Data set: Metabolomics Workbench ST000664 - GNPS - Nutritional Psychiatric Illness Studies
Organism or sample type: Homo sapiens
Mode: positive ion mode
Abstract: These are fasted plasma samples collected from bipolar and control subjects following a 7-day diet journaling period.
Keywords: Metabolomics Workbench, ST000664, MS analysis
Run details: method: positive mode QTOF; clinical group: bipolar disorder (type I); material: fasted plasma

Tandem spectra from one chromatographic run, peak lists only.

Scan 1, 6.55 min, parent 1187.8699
# peak_mz,abundance (%)
758.5665,43
759.5698,27
782.5674,35
784.5818,100
785.5882,47
806.5664,54
807.5706,36
808.5833,89
809.5867,46
1187.8585,47

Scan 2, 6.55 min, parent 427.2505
# peak_mz,abundance (%)
164.9855,12
165.0927,9
179.0021,23
180.9844,5
194.9952,10
247.0670,17
261.0825,5
263.0598,5
324.3242,5
427.2528,100

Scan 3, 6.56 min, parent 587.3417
# peak_mz,abundance (%)
247.0594,2
261.0848,6
307.0838,2
389.1414,4
427.2522,100
471.2181,9
569.3352,14

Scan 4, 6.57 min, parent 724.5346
# peak_mz,abundance (%)
335.2585,18
337.2737,15
361.2706,6
363.2813,2
364.2592,2
388.2639,9
390.2786,8
462.2889,1
583.5068,26
724.5252,100

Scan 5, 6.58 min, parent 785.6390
# peak_mz,abundance (%)
86.0984,4
125.0008,9
184.0738,100
184.8502,2
184.9633,6
185.0765,39
497.3412,2
602.5178,3
783.0673,21

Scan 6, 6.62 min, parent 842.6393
# peak_mz,abundance (%)
184.0733,12
784.5828,100
842.6373,14

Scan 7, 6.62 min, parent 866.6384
# peak_mz,abundance (%)
184.0733,11
808.5839,100
866.6371,16

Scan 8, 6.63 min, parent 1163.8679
# peak_mz,abundance (%)
184.0728,10
758.5692,49
759.5677,31
760.5727,2
784.5834,100
785.5875,55
786.5917,3

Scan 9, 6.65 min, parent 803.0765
# peak_mz,abundance (%)
184.0725,100
478.3334,62
502.3324,16
528.3412,34
601.5141,16
784.5903,55
785.5951,72
786.5868,86
787.5950,45
796.5885,22

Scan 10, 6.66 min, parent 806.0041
# peak_mz,abundance (%)
184.0728,58
185.0763,5
601.5193,4
623.5004,17
747.4922,22
747.5725,4
784.5815,100
785.5861,94
786.5859,40

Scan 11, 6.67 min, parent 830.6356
# peak_mz,abundance (%)
184.0729,15
625.5194,3
647.5001,24
771.4907,27
772.5852,100
808.5817,2

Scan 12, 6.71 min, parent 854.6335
# peak_mz,abundance (%)
184.0734,10
796.5840,100
854.6317,24

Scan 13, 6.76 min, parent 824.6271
# peak_mz,abundance (%)
184.0725,18
766.5725,100

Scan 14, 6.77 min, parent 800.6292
# peak_mz,abundance (%)
184.0729,19
742.5730,100
768.5891,2
772.5804,3
773.5876,2

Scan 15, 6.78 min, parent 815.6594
# peak_mz,abundance (%)
184.0732,77
185.0767,4
630.5572,6
632.5078,10
756.4971,36
757.6178,100
797.6591,3
798.6179,4
810.5958,5
811.5995,3

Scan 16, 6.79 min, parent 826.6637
# peak_mz,abundance (%)
184.0734,12
768.5887,100

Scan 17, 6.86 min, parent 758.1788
# peak_mz,abundance (%)
124.9992,2
184.0733,100
185.0766,4
756.1434,2

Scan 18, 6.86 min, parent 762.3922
# peak_mz,abundance (%)
86.0972,2
124.9996,5
184.0731,100
185.0763,49
186.0778,22
760.1427,8

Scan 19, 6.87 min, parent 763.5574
# peak_mz,abundance (%)
124.9996,3
184.0734,100
185.0763,45
186.0776,34
187.0804,4
761.1405,5

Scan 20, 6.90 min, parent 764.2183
# peak_mz,abundance (%)
124.9976,4
184.0725,100
185.0753,42
186.0768,29
187.0800,7
579.5346,29
745.5976,4
760.5760,8
760.6161,3
761.5832,28

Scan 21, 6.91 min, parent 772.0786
# peak_mz,abundance (%)
184.0728,100
185.0755,8
599.4974,10
600.5048,8
723.4907,15
724.4985,11
760.5795,99
761.5841,81
762.5865,6
772.0703,18

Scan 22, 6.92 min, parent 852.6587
# peak_mz,abundance (%)
184.0727,11
794.6034,100
852.6509,17

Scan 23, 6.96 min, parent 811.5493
# peak_mz,abundance (%)
86.0975,3
125.0001,8
184.0731,100
185.0758,40
524.3694,3
525.3723,3
808.9966,20

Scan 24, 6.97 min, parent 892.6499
# peak_mz,abundance (%)
184.0726,9
834.5983,100

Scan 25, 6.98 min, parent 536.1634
# peak_mz,abundance (%)
147.0665,11
221.0852,6
281.0517,86
299.0643,10
326.9671,14
341.0194,10
415.0373,26
503.1095,32
519.1393,25
536.1663,100

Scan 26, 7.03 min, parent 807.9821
# peak_mz,abundance (%)
184.0740,57
185.0763,6
625.5174,6
749.5109,7
786.6008,85
787.6035,100
788.6076,26

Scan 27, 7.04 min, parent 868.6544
# peak_mz,abundance (%)
184.0735,11
810.6004,100
868.6509,17

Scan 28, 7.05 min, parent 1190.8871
# peak_mz,abundance (%)
184.0730,9
259.1693,4
749.5090,4
774.6074,5
786.5992,100
787.5984,46
808.5837,80
809.5856,42
810.6006,26
1190.8890,38

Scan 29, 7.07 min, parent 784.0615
# peak_mz,abundance (%)
125.0006,2
184.0750,100
185.0789,5
760.5862,5
761.5889,6
762.5866,7
763.5990,3

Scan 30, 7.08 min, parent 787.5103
# peak_mz,abundance (%)
86.0992,4
125.0021,9
184.0748,100
184.8514,2
184.9647,6
185.0775,35
524.3704,3
525.3747,5
604.5375,3
785.0781,21

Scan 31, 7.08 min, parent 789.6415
# peak_mz,abundance (%)
125.0012,3
184.0753,100
185.0782,46
186.0793,33
187.0820,4
774.5975,2
786.5972,4
787.0771,7
787.6011,4

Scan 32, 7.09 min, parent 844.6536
# peak_mz,abundance (%)
184.0752,11
786.5975,100
844.6506,14

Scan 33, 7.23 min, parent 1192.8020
# peak_mz,abundance (%)
259.1686,21
786.5988,8
787.6040,3
812.6144,4
897.5852,2
1007.5859,9
1063.6484,15
1119.7062,14
1175.7726,7
1192.8005,100

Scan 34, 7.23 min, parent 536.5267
# peak_mz,abundance (%)
252.2710,2
253.2733,3
264.2693,22
265.2701,42
266.2744,21
282.2800,2
283.2850,6
284.2841,2
518.5215,9
536.5316,100

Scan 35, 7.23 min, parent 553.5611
# peak_mz,abundance (%)
252.2685,7
253.2720,7
264.2690,67
265.2724,70
282.2797,10
283.2834,12
505.5153,6
517.5183,20
535.5269,100

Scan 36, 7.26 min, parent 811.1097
# peak_mz,abundance (%)
124.9998,3
184.0734,100
185.0765,6
775.5251,2
786.5997,13
787.6064,12
808.5818,13
809.5880,14

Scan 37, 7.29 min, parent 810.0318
# peak_mz,abundance (%)
125.0009,2
184.0736,100
626.5169,8
750.5151,9
785.6580,2
786.5991,5
787.6062,5
788.6037,3
789.6055,2
807.6234,2

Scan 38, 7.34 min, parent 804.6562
# peak_mz,abundance (%)
184.0735,15
746.6048,100
804.6562,21

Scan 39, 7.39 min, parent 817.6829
# peak_mz,abundance (%)
184.0728,36
758.5138,5
759.6339,100
817.6763,75

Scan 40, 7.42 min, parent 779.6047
# peak_mz,abundance (%)
361.2752,10
362.2789,10
387.2892,89
388.2935,100
392.2903,45
393.2956,34
511.3073,7
638.5579,68
721.5896,9
761.5681,8

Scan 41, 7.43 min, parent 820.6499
# peak_mz,abundance (%)
184.0738,20
762.5995,100

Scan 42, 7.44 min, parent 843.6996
# peak_mz,abundance (%)
184.0732,19
785.5803,2
785.6511,100
843.7013,19

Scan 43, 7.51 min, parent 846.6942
# peak_mz,abundance (%)
184.0737,11
788.6143,100

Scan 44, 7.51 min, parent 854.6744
# peak_mz,abundance (%)
184.0734,11
796.6207,100
854.6705,16

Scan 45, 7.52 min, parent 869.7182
# peak_mz,abundance (%)
184.0735,16
811.5876,5
811.6674,100
869.7142,17

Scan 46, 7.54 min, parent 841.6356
# peak_mz,abundance (%)
184.0732,11
185.0757,3
186.0774,1
781.6212,3
782.5656,2
783.5726,22
810.6033,1
841.6388,100

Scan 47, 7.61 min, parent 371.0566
# peak_mz,abundance (%)
59.0624,8
116.9674,34
195.0360,77
232.9815,4
268.2635,6
268.9488,8
310.9981,11
329.0065,16
353.0426,7
371.0552,100

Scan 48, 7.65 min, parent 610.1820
# peak_mz,abundance (%)
221.0846,9
266.9973,9
281.0507,9
313.2740,27
337.2740,24
339.2914,7
355.0700,54
400.9855,7
575.5024,50
610.1846,100

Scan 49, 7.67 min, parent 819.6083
# peak_mz,abundance (%)
184.0722,12
636.5391,3
657.6322,2
759.5288,2
760.5370,17
761.5870,86
814.6202,3
819.6109,100

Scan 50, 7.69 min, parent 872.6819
# peak_mz,abundance (%)
184.0729,11
814.6304,100
872.6719,36

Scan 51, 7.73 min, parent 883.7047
# peak_mz,abundance (%)
184.0716,12
689.5707,3
824.6432,3
825.6617,100

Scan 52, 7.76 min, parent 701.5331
# peak_mz,abundance (%)
59.0625,100
184.0721,9
429.3804,2
581.5408,3
603.5236,6
641.4825,3
684.4337,3
699.3163,3

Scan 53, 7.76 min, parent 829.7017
# peak_mz,abundance (%)
184.0730,100
649.6257,32
666.6244,11
667.6400,63
769.5217,9
770.4830,6
771.6107,45
811.6111,6
821.6454,21
822.6511,10

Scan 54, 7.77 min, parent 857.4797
# peak_mz,abundance (%)
184.0727,16
195.0357,13
799.6627,100
857.4771,23

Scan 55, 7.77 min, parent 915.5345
# peak_mz,abundance (%)
59.0626,5
195.0365,11
253.0898,32
721.5061,100
857.4857,8

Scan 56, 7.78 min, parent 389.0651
# peak_mz,abundance (%)
116.9677,26
134.9785,4
195.0359,100
371.0552,18
389.0631,7

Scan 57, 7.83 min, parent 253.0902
# peak_mz,abundance (%)
59.0627,42
114.9524,2
116.9683,65
134.9788,6
152.9889,2
195.0365,100
253.0903,12

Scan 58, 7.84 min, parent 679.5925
# peak_mz,abundance (%)
59.0619,24
60.0656,2
184.0819,2
336.2798,4
581.5304,3
679.5888,100

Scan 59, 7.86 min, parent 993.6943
# peak_mz,abundance (%)
184.0741,14
799.6618,100
835.6771,2
933.6334,12
993.6796,37

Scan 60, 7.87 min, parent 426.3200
# peak_mz,abundance (%)
136.9236,2
162.9446,12
180.9595,2
184.0724,2
222.0194,4
240.0275,3
264.2690,13
307.2070,1
417.3117,11
426.3177,100
